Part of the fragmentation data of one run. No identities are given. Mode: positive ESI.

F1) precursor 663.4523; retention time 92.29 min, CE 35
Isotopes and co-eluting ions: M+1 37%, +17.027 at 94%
> 40 %:
551.363	607.399
≤ 10 %:
495.395	606.734

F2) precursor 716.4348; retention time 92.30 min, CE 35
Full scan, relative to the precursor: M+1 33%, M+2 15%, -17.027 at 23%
> 40 %:
699.337
10–40 %:
312.985
≤ 10 %:
373.293	416.990	489.240	595.293	610.955	655.129	675.077	697.571

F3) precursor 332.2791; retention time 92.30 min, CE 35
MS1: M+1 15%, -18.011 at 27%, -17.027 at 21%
> 40 %:
279.196
≤ 10 %:
136.867	147.102	253.212	297.053

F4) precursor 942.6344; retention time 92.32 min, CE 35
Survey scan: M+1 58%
> 40 %:
925.432
10–40 %:
397.217	424.928	573.576
≤ 10 %:
431.768	485.390	643.400	672.211	706.380	819.390

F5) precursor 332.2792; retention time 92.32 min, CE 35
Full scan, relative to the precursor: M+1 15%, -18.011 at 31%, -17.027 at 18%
> 40 %:
181.930	182.941	228.140	255.110	285.811	294.770	315.285
10–40 %:
113.132	185.000	233.183

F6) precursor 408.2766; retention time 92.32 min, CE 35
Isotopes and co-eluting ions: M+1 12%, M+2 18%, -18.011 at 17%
> 40 %:
390.134	391.084
10–40 %:
172.907	181.069	245.162	247.188	286.759	359.014	373.083	380.283

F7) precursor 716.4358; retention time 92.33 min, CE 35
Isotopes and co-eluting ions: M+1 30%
> 40 %:
699.282
10–40 %:
595.268
≤ 10 %:
352.993	417.273	420.250	476.400	491.022	567.375	680.397	681.581

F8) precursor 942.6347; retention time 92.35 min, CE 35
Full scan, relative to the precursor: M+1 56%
> 40 %:
925.387
10–40 %:
601.576
≤ 10 %:
289.190	335.095

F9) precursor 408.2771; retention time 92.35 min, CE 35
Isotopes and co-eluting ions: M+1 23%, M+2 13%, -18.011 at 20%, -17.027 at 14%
> 40 %:
390.309	390.936
10–40 %:
147.063	201.050	270.122	285.164	286.883	295.291	337.399	359.010

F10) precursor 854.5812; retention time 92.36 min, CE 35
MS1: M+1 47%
> 40 %:
837.289
10–40 %:
291.208	484.939
≤ 10 %:
371.935	443.127	465.386	554.804	711.148	793.261	819.547

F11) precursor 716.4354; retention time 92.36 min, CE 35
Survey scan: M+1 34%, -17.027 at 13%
> 40 %:
699.357
≤ 10 %:
357.003	373.141	381.295	489.415	595.351	598.420	695.750

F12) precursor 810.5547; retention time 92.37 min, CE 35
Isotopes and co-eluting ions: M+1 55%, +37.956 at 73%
> 40 %:
793.483
10–40 %:
602.659
≤ 10 %:
291.317	396.908	421.357	435.003	513.126	529.299	617.536	795.382

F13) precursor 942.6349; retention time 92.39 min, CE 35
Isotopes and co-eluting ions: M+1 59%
> 40 %:
925.375	926.624
10–40 %:
264.998	426.443	600.698	617.091	757.231	787.885	798.876	882.336

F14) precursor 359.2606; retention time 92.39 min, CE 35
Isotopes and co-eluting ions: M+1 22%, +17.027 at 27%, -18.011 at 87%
> 40 %:
341.305
10–40 %:
251.303
≤ 10 %:
108.912	121.038	173.015	233.283	247.246	289.154	323.266	342.314

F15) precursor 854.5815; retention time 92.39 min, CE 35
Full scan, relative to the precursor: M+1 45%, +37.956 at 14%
> 40 %:
837.474
10–40 %:
335.220	400.413	527.642	552.692	573.605	612.649	643.202	749.264	836.426

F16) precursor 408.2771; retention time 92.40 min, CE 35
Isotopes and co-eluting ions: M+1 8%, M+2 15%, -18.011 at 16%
> 40 %:
138.898	186.837	336.846	355.079	377.008	389.745
10–40 %:
168.833	279.097	286.898	376.138

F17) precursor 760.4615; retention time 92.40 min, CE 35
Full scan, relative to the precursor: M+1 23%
> 40 %:
743.422
10–40 %:
373.324	638.990	640.568	699.499
≤ 10 %:
309.014	312.946	637.300	724.943	746.409

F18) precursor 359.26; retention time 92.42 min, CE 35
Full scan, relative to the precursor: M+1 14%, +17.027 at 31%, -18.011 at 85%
> 40 %:
341.334
10–40 %:
251.226
≤ 10 %:
233.258	247.258	265.334	271.200	323.301

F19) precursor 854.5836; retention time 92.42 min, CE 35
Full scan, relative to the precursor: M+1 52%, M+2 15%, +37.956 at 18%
> 40 %:
837.310
10–40 %:
491.365	602.900	793.649
≤ 10 %:
345.703

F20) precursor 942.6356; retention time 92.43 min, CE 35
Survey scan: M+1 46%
> 40 %:
925.343	926.427
10–40 %:
337.802	345.199	466.983	469.269	557.964	838.415	882.552	906.878

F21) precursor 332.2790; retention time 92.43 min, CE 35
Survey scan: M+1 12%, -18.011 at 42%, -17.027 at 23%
> 40 %:
279.273	314.003
10–40 %:
121.054	147.186	201.136	220.958	238.931	276.006	301.142	315.023

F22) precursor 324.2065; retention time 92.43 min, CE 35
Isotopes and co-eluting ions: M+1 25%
> 40 %:
268.186
≤ 10 %:
264.159

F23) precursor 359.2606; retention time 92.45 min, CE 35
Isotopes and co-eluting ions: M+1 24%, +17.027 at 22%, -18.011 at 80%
> 40 %:
341.271
≤ 10 %:
187.140	247.307	323.190

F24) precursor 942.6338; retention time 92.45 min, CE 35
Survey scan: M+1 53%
> 40 %:
926.487
10–40 %:
367.237	851.142	871.641	925.676
≤ 10 %:
336.179	442.140	512.385	688.389	882.235

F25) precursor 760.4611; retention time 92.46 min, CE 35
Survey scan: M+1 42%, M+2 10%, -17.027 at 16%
> 40 %:
743.300
10–40 %:
313.102	739.260
≤ 10 %:
237.266	311.150	421.476	639.187	681.441	724.057

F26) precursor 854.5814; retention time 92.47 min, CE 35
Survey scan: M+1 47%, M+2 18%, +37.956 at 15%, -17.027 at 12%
> 40 %:
837.367	838.428
10–40 %:
291.248	485.438	511.263	665.560
≤ 10 %:
353.220	379.105	459.112	761.428

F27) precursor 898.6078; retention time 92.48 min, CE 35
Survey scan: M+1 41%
> 40 %:
881.361
10–40 %:
880.749
≤ 10 %:
335.104	353.202	485.251	617.446	633.435	661.259	749.355	755.277

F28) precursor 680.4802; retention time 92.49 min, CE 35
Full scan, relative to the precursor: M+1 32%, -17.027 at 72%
> 40 %:
475.299	662.886	663.604
10–40 %:
294.164	545.526	629.371	638.241	646.070
≤ 10 %:
349.937	424.152

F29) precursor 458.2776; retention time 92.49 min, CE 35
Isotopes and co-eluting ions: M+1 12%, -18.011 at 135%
> 40 %:
440.166
10–40 %:
175.121	223.190	292.783	369.297	412.280	415.828	421.311	439.530	440.832

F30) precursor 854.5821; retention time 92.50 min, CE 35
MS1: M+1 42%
> 40 %:
837.363	838.523
≤ 10 %:
335.309	425.224	530.402	567.040	601.136	717.539	749.575	792.756

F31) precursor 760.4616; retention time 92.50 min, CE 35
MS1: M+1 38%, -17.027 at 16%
> 40 %:
743.167
10–40 %:
373.094	742.228
≤ 10 %:
254.933	327.107	417.129	492.066	639.265	661.738	724.051

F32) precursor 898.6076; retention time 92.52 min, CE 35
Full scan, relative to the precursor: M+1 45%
> 40 %:
881.441
10–40 %:
353.075
≤ 10 %:
283.343	308.986	343.385	375.175	424.778	469.182	617.242	755.512

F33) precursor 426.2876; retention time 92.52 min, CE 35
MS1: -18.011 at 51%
> 40 %:
408.015	409.372
10–40 %:
141.152	184.099	221.983	244.163	263.142	281.315	331.033	337.339

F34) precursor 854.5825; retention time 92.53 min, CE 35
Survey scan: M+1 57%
> 40 %:
837.480	838.470
10–40 %:
836.798
≤ 10 %:
353.347	424.103	431.410	440.855	485.014	712.699	749.554

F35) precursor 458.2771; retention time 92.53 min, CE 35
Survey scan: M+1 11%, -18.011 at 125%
> 40 %:
386.946	428.193
10–40 %:
196.893	315.321	384.011	417.188	426.325	440.478	449.941	451.257

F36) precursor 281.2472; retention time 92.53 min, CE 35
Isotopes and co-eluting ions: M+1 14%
> 40 %:
151.145	205.100	239.252	245.255
10–40 %:
97.084	152.926	176.865	189.005	194.994	211.042

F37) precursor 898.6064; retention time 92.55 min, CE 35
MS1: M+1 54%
> 40 %:
881.486
10–40 %:
291.262	335.173
≤ 10 %:
279.226	411.478	555.327	572.837	645.448	755.250	837.504

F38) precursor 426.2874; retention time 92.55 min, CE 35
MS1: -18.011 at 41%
> 40 %:
155.105	187.196	311.191	316.368	380.335	408.127	409.121
10–40 %:
167.128	303.212	323.195

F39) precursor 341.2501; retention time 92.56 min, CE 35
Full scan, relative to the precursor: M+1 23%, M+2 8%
> 40 %:
323.275
≤ 10 %:
135.042	136.959	156.968	169.123	173.095	247.278	271.265	295.268	305.175

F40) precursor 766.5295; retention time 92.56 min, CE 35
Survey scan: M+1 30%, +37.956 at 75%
> 40 %:
749.139
≤ 10 %:
235.055	261.239	309.118	317.163	323.007	676.268	705.439	729.951	730.917

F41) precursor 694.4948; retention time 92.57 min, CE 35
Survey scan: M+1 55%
> 40 %:
663.293
≤ 10 %:
607.406

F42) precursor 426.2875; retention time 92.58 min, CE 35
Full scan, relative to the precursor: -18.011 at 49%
> 40 %:
408.047
10–40 %:
349.881	354.776	379.232	385.201	391.019	395.234	409.331
≤ 10 %:
372.948	378.068

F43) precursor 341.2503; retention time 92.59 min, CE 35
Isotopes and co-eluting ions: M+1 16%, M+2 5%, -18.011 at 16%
> 40 %:
323.332
≤ 10 %:
135.080	143.039	169.025	173.052	210.944	245.105	281.155	295.297	299.025

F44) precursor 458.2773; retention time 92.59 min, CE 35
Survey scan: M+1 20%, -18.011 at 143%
> 40 %:
386.801	439.967
10–40 %:
174.979	177.214	216.906	257.059	263.324	268.319	440.973	449.830

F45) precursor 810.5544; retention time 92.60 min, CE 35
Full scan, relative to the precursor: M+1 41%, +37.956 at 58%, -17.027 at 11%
> 40 %:
793.215
10–40 %:
309.241	316.746	353.144	507.688	595.632	796.263
≤ 10 %:
248.101	642.673	791.857

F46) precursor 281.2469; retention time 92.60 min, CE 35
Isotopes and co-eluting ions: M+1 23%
> 40 %:
245.286	263.220
10–40 %:
175.128	183.015	189.202	205.156	217.057	239.230
≤ 10 %:
163.022	221.264

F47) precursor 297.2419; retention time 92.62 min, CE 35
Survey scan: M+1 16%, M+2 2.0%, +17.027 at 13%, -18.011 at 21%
> 40 %:
279.242
≤ 10 %:
139.039	153.108	155.067	196.858	221.092	237.193	239.225

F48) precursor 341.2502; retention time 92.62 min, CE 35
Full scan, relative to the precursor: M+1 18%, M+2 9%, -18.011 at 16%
> 40 %:
323.242
10–40 %:
247.199	305.338
≤ 10 %:
135.072	171.086	173.002	197.186	211.264	235.205	299.221

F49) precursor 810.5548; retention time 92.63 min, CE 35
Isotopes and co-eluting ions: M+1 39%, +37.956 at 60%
> 40 %:
793.327
10–40 %:
334.874	405.084
≤ 10 %:
273.273	353.052	410.387	431.261	599.135	649.343	667.049

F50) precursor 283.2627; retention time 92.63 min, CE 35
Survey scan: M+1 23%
> 40 %:
265.293
10–40 %:
225.253	247.244
≤ 10 %:
100.950	135.126	177.024	209.094	219.194	228.239	239.125

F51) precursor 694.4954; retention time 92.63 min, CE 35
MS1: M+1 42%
> 40 %:
663.294
≤ 10 %:
450.412	607.270	663.940	676.342

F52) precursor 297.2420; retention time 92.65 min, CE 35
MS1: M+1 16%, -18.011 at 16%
> 40 %:
279.197
10–40 %:
239.175
≤ 10 %:
197.097	221.228	255.231	261.295

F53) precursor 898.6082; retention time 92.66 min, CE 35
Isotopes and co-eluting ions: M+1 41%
> 40 %:
881.385	882.546
10–40 %:
485.106	617.315	749.232	845.909
≤ 10 %:
291.163	396.039	440.516	662.578

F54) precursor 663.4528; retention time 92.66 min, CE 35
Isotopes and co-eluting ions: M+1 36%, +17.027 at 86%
> 40 %:
551.376	607.377
≤ 10 %:
495.386	627.441

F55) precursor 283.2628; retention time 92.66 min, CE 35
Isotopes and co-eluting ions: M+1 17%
> 40 %:
265.183
10–40 %:
135.034	151.195	165.179	225.022
≤ 10 %:
101.047	121.068	148.972	182.938	211.266

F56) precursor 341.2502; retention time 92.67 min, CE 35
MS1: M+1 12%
> 40 %:
325.376
10–40 %:
324.765
≤ 10 %:
109.061	175.018	193.014	254.973	271.030	274.993	301.356	307.240

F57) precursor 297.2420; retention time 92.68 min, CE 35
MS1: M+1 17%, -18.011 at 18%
> 40 %:
279.150
≤ 10 %:
139.131	152.968	197.037	221.230	239.054	253.099

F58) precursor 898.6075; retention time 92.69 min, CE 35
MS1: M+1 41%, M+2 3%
> 40 %:
881.463	882.557
10–40 %:
755.424
≤ 10 %:
265.136	335.296	342.900	441.386	775.375	793.142	837.627

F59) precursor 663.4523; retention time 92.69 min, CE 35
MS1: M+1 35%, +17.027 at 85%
> 40 %:
551.417	607.353
≤ 10 %:
495.287	535.746	576.544	635.531	645.329

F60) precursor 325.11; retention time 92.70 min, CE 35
> 40 %:
268.215	269.169
10–40 %:
247.196	289.169	307.293
≤ 10 %:
127.029	178.182	197.170	211.237

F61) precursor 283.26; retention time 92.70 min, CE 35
> 40 %:
247.257	265.144
10–40 %:
94.916	109.138	137.010	149.190	151.075	225.001	274.039
≤ 10 %:
114.943

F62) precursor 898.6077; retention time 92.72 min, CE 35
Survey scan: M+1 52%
> 40 %:
882.321
10–40 %:
387.229	397.322	583.126	648.322	743.702	755.696	774.949	881.501	882.949

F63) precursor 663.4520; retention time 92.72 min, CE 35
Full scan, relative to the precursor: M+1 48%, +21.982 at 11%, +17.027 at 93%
> 40 %:
607.420
10–40 %:
551.351
≤ 10 %:
495.305	610.244

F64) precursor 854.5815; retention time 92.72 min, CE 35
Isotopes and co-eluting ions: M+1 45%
> 40 %:
838.329	839.497
10–40 %:
291.229
≤ 10 %:
292.074	336.083	349.071	424.279	486.281	573.585	794.370

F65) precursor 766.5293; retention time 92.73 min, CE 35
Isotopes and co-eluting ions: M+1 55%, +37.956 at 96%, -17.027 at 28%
> 40 %:
749.349
≤ 10 %:
291.093	309.303	379.115	401.906	449.435	455.214	467.289	485.329	705.501

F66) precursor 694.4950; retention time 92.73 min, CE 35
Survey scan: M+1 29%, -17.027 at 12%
> 40 %:
663.532
10–40 %:
607.461
≤ 10 %:
676.181

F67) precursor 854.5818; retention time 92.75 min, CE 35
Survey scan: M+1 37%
> 40 %:
838.428	839.424
10–40 %:
264.715	470.256	809.999
≤ 10 %:
397.151	552.734	558.114	567.361	795.184

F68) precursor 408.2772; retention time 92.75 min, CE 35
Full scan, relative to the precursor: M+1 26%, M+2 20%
> 40 %:
343.413	390.126
10–40 %:
251.138	314.319	337.383	357.008	364.059	367.165	373.265	390.794

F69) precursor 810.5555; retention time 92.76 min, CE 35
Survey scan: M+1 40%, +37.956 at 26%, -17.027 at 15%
> 40 %:
793.543	794.452
10–40 %:
485.546
≤ 10 %:
235.298	435.365	442.448	470.706	556.261	705.465	706.634

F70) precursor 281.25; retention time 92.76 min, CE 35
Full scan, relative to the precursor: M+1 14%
> 40 %:
239.261	245.307	263.175
10–40 %:
97.024	139.008	141.109	165.060	183.039	208.979	250.039

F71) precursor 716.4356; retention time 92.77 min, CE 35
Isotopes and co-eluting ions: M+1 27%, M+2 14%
> 40 %:
699.331
10–40 %:
595.138
≤ 10 %:
265.137	271.027	353.037	403.376	419.102	630.811	655.496	669.850

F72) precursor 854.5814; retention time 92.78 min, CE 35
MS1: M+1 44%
> 40 %:
837.361
≤ 10 %:
265.093	291.356	309.235	334.972	378.861	466.995	617.102	793.289

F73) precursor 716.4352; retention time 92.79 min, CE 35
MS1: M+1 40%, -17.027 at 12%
> 40 %:
699.278
10–40 %:
267.983	417.016	505.184	593.062	641.462
≤ 10 %:
355.945	397.442	403.206	655.293

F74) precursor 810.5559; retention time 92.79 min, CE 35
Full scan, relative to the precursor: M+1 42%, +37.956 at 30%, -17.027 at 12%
> 40 %:
794.195
10–40 %:
793.237
≤ 10 %:
253.031	299.097	335.127	369.002	473.465	599.351	635.219	661.105

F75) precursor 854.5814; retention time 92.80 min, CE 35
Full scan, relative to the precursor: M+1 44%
> 40 %:
838.301
10–40 %:
262.827	265.048	316.899	400.173	511.248	839.086
≤ 10 %:
441.306	514.252	839.764

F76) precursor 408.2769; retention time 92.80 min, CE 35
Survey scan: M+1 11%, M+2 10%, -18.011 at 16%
> 40 %:
175.040	251.219	286.742	329.229	337.269	359.048
10–40 %:
269.281	323.334	362.262	377.053

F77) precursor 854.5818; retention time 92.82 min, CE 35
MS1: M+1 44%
> 40 %:
837.281
≤ 10 %:
264.908	291.298	317.266	335.112	377.040	469.224	511.566	529.190	793.544

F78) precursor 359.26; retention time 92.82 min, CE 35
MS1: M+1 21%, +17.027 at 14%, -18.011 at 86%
> 40 %:
341.233
10–40 %:
251.313	265.192
≤ 10 %:
121.124	247.129	257.299	342.156

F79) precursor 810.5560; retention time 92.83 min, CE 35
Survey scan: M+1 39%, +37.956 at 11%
> 40 %:
793.312	794.458
10–40 %:
292.334
≤ 10 %:
265.118	291.073	336.001	379.124	430.438	691.606	750.622

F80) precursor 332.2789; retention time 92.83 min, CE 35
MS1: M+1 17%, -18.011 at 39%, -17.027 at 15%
> 40 %:
161.198	163.197	305.100	314.192	315.126
10–40 %:
209.119

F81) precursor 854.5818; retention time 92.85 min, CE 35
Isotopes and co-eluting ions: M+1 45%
> 40 %:
837.440
≤ 10 %:
291.229	307.122	309.041	397.452	403.054	441.058	573.251	645.411	793.143

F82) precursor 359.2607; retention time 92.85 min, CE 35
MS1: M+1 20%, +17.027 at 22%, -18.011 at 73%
> 40 %:
341.328
10–40 %:
265.320
≤ 10 %:
191.058	219.028

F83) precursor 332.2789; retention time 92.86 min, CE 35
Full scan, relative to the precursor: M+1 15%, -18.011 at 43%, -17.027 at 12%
> 40 %:
279.299	313.986
10–40 %:
138.934	149.091	154.932	209.230	245.211	247.048	269.048	301.031

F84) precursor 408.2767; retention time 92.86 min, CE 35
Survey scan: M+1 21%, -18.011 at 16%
> 40 %:
181.221	227.228	286.988	341.657	355.340	359.101	367.350	390.278
10–40 %:
144.880	377.148

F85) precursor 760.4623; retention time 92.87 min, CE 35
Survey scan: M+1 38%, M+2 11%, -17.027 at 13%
> 40 %:
743.345
10–40 %:
463.533
≤ 10 %:
311.166	592.932	593.533	637.435	639.468	655.412	681.587	728.686

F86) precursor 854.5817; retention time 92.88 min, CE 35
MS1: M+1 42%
> 40 %:
837.385	838.336
10–40 %:
265.169	332.294	353.280	530.070	712.477
≤ 10 %:
291.329	395.247	459.137

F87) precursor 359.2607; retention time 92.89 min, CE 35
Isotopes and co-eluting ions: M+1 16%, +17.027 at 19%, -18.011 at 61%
> 40 %:
251.217	341.261
10–40 %:
265.272
≤ 10 %:
165.150	173.003	247.213	318.101	342.256

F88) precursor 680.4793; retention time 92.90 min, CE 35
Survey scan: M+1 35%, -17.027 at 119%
> 40 %:
480.515	492.392	608.290	631.503	662.343	663.373
10–40 %:
439.240	453.338	471.114	618.506

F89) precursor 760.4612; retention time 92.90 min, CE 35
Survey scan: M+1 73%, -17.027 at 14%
> 40 %:
743.286
10–40 %:
309.307	636.865	639.156	741.704
≤ 10 %:
311.068	353.156	372.827	698.805	714.449

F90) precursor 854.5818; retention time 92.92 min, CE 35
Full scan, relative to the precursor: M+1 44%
> 40 %:
837.365
10–40 %:
838.317
≤ 10 %:
265.012	317.304	352.977	403.385	441.336	468.815	573.094	793.590

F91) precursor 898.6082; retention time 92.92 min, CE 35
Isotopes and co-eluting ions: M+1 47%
> 40 %:
881.274
≤ 10 %:
373.174	529.369	601.046	616.974	618.151	643.146	654.363	677.910	737.104

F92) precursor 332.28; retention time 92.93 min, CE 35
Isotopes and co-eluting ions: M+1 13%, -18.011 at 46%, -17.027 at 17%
> 40 %:
240.213	261.318	314.134
10–40 %:
221.102	287.082

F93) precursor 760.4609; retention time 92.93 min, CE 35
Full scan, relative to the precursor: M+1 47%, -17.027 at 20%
> 40 %:
743.285
10–40 %:
638.959	654.941
≤ 10 %:
223.083	309.227	373.085	417.028	489.431	505.344	637.334

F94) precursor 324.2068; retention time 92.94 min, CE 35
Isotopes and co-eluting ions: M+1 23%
> 40 %:
268.199

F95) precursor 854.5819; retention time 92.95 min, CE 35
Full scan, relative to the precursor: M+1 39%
> 40 %:
837.380	838.493
≤ 10 %:
291.168	298.722	343.238	397.192	529.145	573.443	712.489	793.391

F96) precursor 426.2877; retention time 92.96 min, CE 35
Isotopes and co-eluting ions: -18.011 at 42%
> 40 %:
391.094	407.768	408.405
10–40 %:
169.075	267.952	324.086	332.284	358.965	377.296	384.674

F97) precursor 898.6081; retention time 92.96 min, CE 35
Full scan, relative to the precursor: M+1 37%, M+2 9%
> 40 %:
881.165
10–40 %:
441.198	573.491	881.891
≤ 10 %:
264.881	278.942	353.070	705.629	793.679	854.817

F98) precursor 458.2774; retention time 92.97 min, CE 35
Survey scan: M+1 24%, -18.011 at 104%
> 40 %:
440.145
10–40 %:
245.034	258.055	386.695	412.272	441.444	449.749
≤ 10 %:
315.104	371.697	454.108

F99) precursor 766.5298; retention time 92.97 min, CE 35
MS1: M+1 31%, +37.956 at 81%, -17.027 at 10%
> 40 %:
749.248
10–40 %:
661.447
≤ 10 %:
218.946	335.220	352.955	397.015	427.337	441.352	537.297	731.406

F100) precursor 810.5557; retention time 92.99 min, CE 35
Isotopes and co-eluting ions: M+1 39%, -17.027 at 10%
> 40 %:
793.374
≤ 10 %:
291.309	371.454	485.481	629.633	661.436	678.685	722.232	749.186	768.129

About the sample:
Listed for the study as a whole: food metagenome, blank sample
Acquired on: LTQ-FT (Thermo Fisher Scientific)
This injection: food: Liquid milk; organism: food metagenome
Dataset: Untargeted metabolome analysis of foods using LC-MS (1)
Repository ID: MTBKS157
